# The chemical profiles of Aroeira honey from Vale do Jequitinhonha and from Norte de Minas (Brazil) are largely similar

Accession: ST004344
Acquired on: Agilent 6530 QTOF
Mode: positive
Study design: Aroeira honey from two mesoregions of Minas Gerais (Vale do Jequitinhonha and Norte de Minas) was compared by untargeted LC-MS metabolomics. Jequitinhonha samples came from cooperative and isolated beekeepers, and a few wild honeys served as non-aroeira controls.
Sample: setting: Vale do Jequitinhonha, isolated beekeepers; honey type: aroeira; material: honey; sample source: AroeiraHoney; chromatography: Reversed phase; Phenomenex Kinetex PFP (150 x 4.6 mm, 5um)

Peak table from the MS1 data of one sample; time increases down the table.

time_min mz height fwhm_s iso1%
9.03 209.115 5.6e3 4 17
9.03 265.022 1.4e3 10 -
9.04 321.094 3.5e3 5 -
9.04 245.135 2.6e3 6 -
9.04 266.139 1.6e3 6 -
9.04 122.968 1.3e3 17 -
9.05 225.108 2.5e3 11 25
9.06 363.161 3.5e3 4 -
9.06 218.118 1.9e3 10 -
9.06 387.157 1.2e3 6 -
9.06 111.041 1.2e3 4 -
9.07 285.159 4.4e3 4 -
9.07 149.059 3.6e3 7 -
9.07 375.155 2.0e3 5 41
9.07 263.137 2.0e3 5 -
9.07 227.031 1.2e3 4 -
9.07 167.033 1.1e3 9 -
9.08 149.057 3.0e3 6 -
9.08 241.945 1.7e3 5 -
9.08 149.095 1.6e3 7 -
9.08 315.157 1.5e3 7 -
9.08 123.098 1.5e3 12 -
9.09 275.145 3.1e3 5 -
9.09 195.091 3.1e3 5 -
9.09 284.108 1.8e3 5 -
9.09 305.146 3.1e3 5 -
9.09 118.916 2.5e3 9 -
9.09 105.033 1.2e3 5 -
9.10 329.064 2.1e3 4 -
9.10 173.106 1.4e3 5 -
9.10 216.064 1.1e3 5 -
9.11 359.131 4.6e3 4 25
9.11 302.143 3.9e3 6 -
9.11 267.119 3.8e3 5 -
9.11 167.106 3.1e3 4 -
9.11 256.057 2.5e3 4 -
9.11 313.117 1.6e3 4 -
9.11 353.305 1.2e3 9 -
9.12 366.115 3.1e3 4 -
9.12 381.143 2.2e3 9 -
9.12 334.105 2.0e3 8 -
9.12 347.083 1.5e3 7 -
9.13 344.133 2.9e3 5 -
9.13 265.025 1.2e3 10 -
9.13 127.075 1.2e3 5 -
9.13 310.128 1.1e3 5 -
9.14 455.153 3.9e3 4 29
9.14 215.125 2.1e3 6 -
9.14 223.091 1.8e3 5 -
9.14 133.100 1.8e3 5 -
9.14 170.995 1.2e3 10 -
9.14 126.967 1.2e3 16 -
9.15 121.028 3.9e3 11 -
9.15 309.124 2.4e3 4 -
9.15 357.208 1.7e3 4 -
9.16 176.986 3.3e3 4 -
9.16 381.115 2.9e3 5 -
9.16 553.268 2.6e3 3 -
9.16 365.126 2.3e3 5 -
9.16 379.148 2.0e3 8 -
9.16 377.138 1.5e3 8 -
9.16 124.990 1.4e3 6 -
9.17 449.197 4.1e3 4 28
9.17 105.069 2.7e3 6 -
9.17 243.087 2.3e3 4 -
9.17 533.261 1.8e3 4 -
9.17 349.149 1.8e3 3 -
9.17 439.231 1.7e3 5 -
9.17 307.072 1.5e3 3 -
9.17 537.290 1.2e3 4 -
9.17 217.104 1.2e3 11 -
9.18 243.092 2.6e3 3 -
9.18 393.121 2.3e3 6 -
9.18 111.011 1.9e3 6 -
9.18 138.066 1.4e3 4 -
9.18 459.222 1.2e3 4 -
9.18 142.947 1.2e3 3 -
9.18 103.053 1.2e3 9 -
9.18 186.072 1.2e3 2 -
9.18 466.185 1.2e3 6 -
9.19 321.093 5.2e3 5 -
9.19 561.112 5.1e3 4 36
9.19 239.112 4.9e3 5 -
9.19 415.236 4.7e3 4 -
9.19 261.035 4.5e3 5 -
9.19 111.080 4.5e3 4 -
9.19 431.206 4.3e3 4 -
9.19 191.073 4.2e3 4 -
9.19 253.052 3.4e3 5 -
9.19 541.110 3.4e3 4 30
9.19 243.023 3.3e3 5 -
9.19 263.129 2.9e3 4 -
9.19 597.294 2.8e3 5 31
9.19 401.247 2.7e3 3 -
9.19 223.063 2.3e3 4 -
9.19 119.085 1.9e3 5 -
9.19 399.259 1.9e3 5 -
9.19 207.113 1.9e3 3 -
9.19 309.095 1.8e3 4 -
9.19 581.265 1.7e3 4 -
